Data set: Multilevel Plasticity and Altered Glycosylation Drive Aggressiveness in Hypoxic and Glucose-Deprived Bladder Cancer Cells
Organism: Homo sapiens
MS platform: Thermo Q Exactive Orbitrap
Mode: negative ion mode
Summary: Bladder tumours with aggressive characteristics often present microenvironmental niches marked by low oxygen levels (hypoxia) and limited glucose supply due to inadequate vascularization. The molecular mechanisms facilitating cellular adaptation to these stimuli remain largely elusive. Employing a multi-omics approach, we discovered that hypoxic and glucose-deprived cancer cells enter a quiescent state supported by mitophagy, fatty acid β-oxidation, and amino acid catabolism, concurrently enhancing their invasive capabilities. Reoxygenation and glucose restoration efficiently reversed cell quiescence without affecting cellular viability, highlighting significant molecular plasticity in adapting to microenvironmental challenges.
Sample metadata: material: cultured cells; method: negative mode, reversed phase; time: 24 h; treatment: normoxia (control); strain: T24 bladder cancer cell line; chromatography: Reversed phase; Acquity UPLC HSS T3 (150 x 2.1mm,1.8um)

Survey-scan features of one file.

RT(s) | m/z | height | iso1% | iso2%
129 | 163.8724 | 6.4e4 | - | -
129 | 321.8736 | 6.0e4 | - | -
129 | 299.8359 | 5.4e4 | - | -
131 | 101.0599 | 4.1e5 | - | -
131 | 144.1025 | 2.9e5 | - | -
131 | 436.0926 | 2.6e5 | - | -
131 | 224.9212 | 2.1e5 | - | -
131 | 420.1206 | 1.7e5 | - | -
131 | 188.0929 | 1.4e5 | - | -
131 | 214.8919 | 1.2e5 | - | -
131 | 290.1620 | 1.2e5 | - | -
131 | 246.1718 | 1.1e5 | - | -
131 | 289.8866 | 8.4e4 | - | -
131 | 264.9643 | 6.4e4 | - | -
131 | 148.9424 | 5.9e4 | - | -
131 | 187.7925 | 5.8e4 | - | -
131 | 216.8892 | 5.8e4 | - | -
132 | 196.8850 | 3.6e5 | - | -
132 | 178.9925 | 1.9e5 | - | -
132 | 226.9185 | 1.5e5 | - | -
132 | 194.9898 | 1.2e5 | - | -
132 | 267.8753 | 1.1e5 | - | -
132 | 161.9330 | 6.5e4 | - | -
132 | 142.8680 | 6.0e4 | - | -
133 | 305.8618 | 8.3e4 | - | -
133 | 187.8769 | 8.1e4 | - | -
133 | 144.9088 | 7.1e4 | - | -
133 | 248.9097 | 6.0e4 | - | -
133 | 183.8481 | 5.9e4 | - | -
133 | 146.0243 | 5.8e4 | - | -
133 | 159.9819 | 5.4e4 | - | -
135 | 174.9637 | 7.8e4 | - | -
135 | 256.8942 | 7.4e4 | - | -
135 | 311.8344 | 6.8e4 | - | -
135 | 315.8055 | 6.7e4 | - | -
136 | 178.9857 | 1.2e5 | - | -
136 | 437.8150 | 7.5e4 | - | -
136 | 152.8945 | 7.4e4 | - | -
136 | 262.9221 | 7.0e4 | - | -
136 | 243.9186 | 6.7e4 | - | -
